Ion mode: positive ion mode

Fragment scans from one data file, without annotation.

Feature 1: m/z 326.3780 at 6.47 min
Ion m/z = 57.0701 306.1287 315.1339 326.3780
rel_int = 52 218 47 999

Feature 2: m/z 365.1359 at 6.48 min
Ion m/z = 365.1359
rel_int = 999

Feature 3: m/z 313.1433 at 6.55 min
Ion m/z = 313.1433
rel_int = 999

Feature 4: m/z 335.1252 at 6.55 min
Ion m/z = 335.1253 335.3415
rel_int = 999 68

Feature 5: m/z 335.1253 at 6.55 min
Ion m/z = 149.0235 335.1254
rel_int = 194 999

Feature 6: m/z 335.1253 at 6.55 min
Ion m/z = 335.1251 335.3413
rel_int = 999 71

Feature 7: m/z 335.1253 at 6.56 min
Ion m/z = 335.1255 335.3416
rel_int = 999 38

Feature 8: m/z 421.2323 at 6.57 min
Ion m/z = 421.2323
rel_int = 999

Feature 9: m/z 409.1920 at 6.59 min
Ion m/z = 191.0854 213.0310 273.0672 409.1918
rel_int = 25 24 999 482

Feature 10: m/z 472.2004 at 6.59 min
Ion m/z = 295.0492 431.1740 449.1854
rel_int = 999 880 134

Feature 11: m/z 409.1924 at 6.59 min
Ion m/z = 409.1926
rel_int = 999

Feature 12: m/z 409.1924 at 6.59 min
Ion m/z = 191.0857 213.0312 273.0676 409.1925
rel_int = 24 24 999 470

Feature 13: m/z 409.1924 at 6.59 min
Ion m/z = 273.0675 409.1924
rel_int = 999 601

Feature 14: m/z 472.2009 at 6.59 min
Ion m/z = 295.0494 431.1744 449.1851 472.2014
rel_int = 999 880 136 66

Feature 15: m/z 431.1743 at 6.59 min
Ion m/z = 295.0495 313.0598 336.0761 431.1746
rel_int = 999 44 31 364

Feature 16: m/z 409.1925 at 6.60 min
Ion m/z = 191.0857 213.0310 273.0676 409.1925
rel_int = 23 27 999 457

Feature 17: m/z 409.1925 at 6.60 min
Ion m/z = 273.0676 409.1924
rel_int = 999 583

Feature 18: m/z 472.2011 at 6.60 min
Ion m/z = 295.0495 431.1746 449.1852 472.2012
rel_int = 999 936 145 68

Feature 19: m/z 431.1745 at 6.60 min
Ion m/z = 295.0496 313.0598 336.0758 431.1746
rel_int = 999 46 34 341

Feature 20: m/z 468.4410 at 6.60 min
Ion m/z = 468.4410
rel_int = 999

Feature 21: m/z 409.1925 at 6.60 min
Ion m/z = 191.0858 213.0311 273.0677 409.1927
rel_int = 24 26 999 531

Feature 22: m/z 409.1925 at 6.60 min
Ion m/z = 273.0675 409.1923
rel_int = 999 598

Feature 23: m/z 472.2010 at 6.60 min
Ion m/z = 295.0496 313.0596 431.1747 449.1852 472.2016
rel_int = 999 49 959 149 63

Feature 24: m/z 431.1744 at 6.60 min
Ion m/z = 295.0496 313.0598 336.0758 431.1744
rel_int = 999 45 30 342

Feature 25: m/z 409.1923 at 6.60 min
Ion m/z = 213.0309 273.0675 409.1923
rel_int = 22 999 517

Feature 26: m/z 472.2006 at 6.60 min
Ion m/z = 295.0494 431.1743 449.1850 472.1999
rel_int = 999 953 147 67

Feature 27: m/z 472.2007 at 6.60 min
Ion m/z = 295.0493 431.1743 449.1854
rel_int = 999 946 137

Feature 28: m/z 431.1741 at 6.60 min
Ion m/z = 295.0494 313.0595 431.1740
rel_int = 999 43 338

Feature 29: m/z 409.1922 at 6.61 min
Ion m/z = 213.0311 273.0674 409.1922
rel_int = 25 999 530

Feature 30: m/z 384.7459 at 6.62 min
Ion m/z = 86.0965 124.9999 163.0155 293.1786 311.1892 312.1926 329.1999 334.2052 384.7458
rel_int = 202 50 67 267 999 66 153 87 63

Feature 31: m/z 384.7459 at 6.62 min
Ion m/z = 86.0964 125.0000 163.0155 293.1785 311.1891 312.1924 329.1997 334.2050 384.7459
rel_int = 201 46 64 242 999 52 154 89 65

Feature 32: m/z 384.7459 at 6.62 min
Ion m/z = 86.0964 124.9998 163.0156 293.1786 311.1893 312.1927 329.1997 334.2052 384.7462
rel_int = 191 49 63 264 999 66 164 86 69

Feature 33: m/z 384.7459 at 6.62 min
Ion m/z = 86.0965 293.1785 311.1893 329.1998
rel_int = 190 259 999 175

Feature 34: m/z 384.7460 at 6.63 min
Ion m/z = 86.0964 124.9999 163.0155 293.1784 311.1891 312.1921 329.1996 334.2053 384.7456
rel_int = 191 51 69 270 999 61 150 83 69

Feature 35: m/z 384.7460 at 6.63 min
Ion m/z = 86.0965 293.1787 311.1894 329.2000 334.2054
rel_int = 202 271 999 167 96

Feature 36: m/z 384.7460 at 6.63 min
Ion m/z = 86.0965 293.1786 311.1893 329.2000
rel_int = 172 270 999 175

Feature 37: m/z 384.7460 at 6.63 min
Ion m/z = 86.0965 293.1790 311.1894 329.2000
rel_int = 207 247 999 201

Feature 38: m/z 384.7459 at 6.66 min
Ion m/z = 384.7461
rel_int = 999

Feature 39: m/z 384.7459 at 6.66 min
Ion m/z = 86.0964 124.9999 163.0155 293.1785 311.1891 312.1923 329.1997 334.2052 384.7460
rel_int = 188 50 65 274 999 68 153 81 61

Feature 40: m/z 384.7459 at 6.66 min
Ion m/z = 86.0965 124.9999 163.0156 293.1786 311.1893 312.1928 329.1997 334.2056 384.7460
rel_int = 194 47 65 281 999 60 154 85 65

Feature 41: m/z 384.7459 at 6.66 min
Ion m/z = 86.0964 124.9999 163.0154 293.1785 311.1891 312.1924 329.1997 334.2051 384.7458
rel_int = 194 45 64 281 999 57 165 93 57

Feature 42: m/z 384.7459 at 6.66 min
Ion m/z = 86.0965 163.0156 293.1786 311.1892 329.1998 334.2052
rel_int = 182 66 250 999 165 87

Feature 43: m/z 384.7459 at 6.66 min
Ion m/z = 86.0964 163.0155 293.1785 311.1892 312.1928 329.1998 334.2054
rel_int = 207 65 244 999 62 174 68

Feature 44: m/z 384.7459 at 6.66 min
Ion m/z = 86.0964 293.1784 311.1891 329.1998
rel_int = 208 266 999 177

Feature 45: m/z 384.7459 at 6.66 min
Ion m/z = 86.0964 293.1785 311.1890 329.1996
rel_int = 180 248 999 163

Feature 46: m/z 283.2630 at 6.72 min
Ion m/z = 283.2631
rel_int = 999

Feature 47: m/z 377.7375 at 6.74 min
Ion m/z = 88.0757 94.0451 97.9913 102.0338 107.9668 110.0200 111.0202 111.0390 112.0178 125.9862 139.0179 139.9878 154.9901 167.0127 182.9851 184.0029 301.1406 328.3204
rel_int = 36 45 69 999 35 293 285 163 108 102 88 82 113 226 40 64 52 37

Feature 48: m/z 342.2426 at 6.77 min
Ion m/z = 342.2426
rel_int = 999

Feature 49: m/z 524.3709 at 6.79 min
Ion m/z = 524.3710
rel_int = 999

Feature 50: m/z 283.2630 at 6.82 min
Ion m/z = 265.2525 283.2631
rel_int = 444 999

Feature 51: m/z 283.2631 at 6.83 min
Ion m/z = 247.2420
rel_int = 999

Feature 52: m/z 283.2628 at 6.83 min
Ion m/z = 283.2236
rel_int = 999

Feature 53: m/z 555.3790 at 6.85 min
Ion m/z = 555.3790
rel_int = 999

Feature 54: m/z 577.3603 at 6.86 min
Ion m/z = 577.3604
rel_int = 999

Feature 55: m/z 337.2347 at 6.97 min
Ion m/z = 201.0523 337.2350
rel_int = 454 999

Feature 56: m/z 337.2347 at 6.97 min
Ion m/z = 201.0523 337.2348
rel_int = 487 999

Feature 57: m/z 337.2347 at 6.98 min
Ion m/z = 201.0524 337.2350
rel_int = 373 999

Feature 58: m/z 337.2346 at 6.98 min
Ion m/z = 201.0522 277.2136 337.2346
rel_int = 457 35 999

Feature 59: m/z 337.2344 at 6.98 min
Ion m/z = 201.0521 337.2346
rel_int = 630 999

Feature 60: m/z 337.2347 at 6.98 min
Ion m/z = 201.0523 277.2139 337.2350
rel_int = 518 34 999

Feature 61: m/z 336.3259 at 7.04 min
Ion m/z = 319.2996 336.3257
rel_int = 701 999

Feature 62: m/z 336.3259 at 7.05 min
Ion m/z = 336.3258
rel_int = 999

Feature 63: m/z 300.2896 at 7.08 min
Ion m/z = 300.2895
rel_int = 999

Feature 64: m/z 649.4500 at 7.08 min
Ion m/z = 649.4495
rel_int = 999

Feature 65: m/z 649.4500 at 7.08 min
Ion m/z = 184.0733 185.0771 649.4492
rel_int = 43 8 999

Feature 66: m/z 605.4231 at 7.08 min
Ion m/z = 605.4230
rel_int = 999

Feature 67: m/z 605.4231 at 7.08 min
Ion m/z = 81.0699 605.4241
rel_int = 7 999

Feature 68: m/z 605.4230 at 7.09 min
Ion m/z = 605.4244 605.5436
rel_int = 999 73

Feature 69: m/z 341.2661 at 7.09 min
Ion m/z = 341.2661
rel_int = 999

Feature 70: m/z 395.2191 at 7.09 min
Ion m/z = 259.0941 395.2180
rel_int = 999 327

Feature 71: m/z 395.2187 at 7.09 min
Ion m/z = 341.2660 342.2694 395.2189
rel_int = 999 176 868

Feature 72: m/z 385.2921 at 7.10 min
Ion m/z = 86.0964 293.1785 311.1891 312.1924 329.1998 385.2923
rel_int = 38 41 156 49 26 999

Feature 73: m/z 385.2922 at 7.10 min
Ion m/z = 86.0964 293.1784 311.1891 312.1925 329.1997 385.2924
rel_int = 31 36 132 43 23 999

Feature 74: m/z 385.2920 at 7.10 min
Ion m/z = 385.2921
rel_int = 999
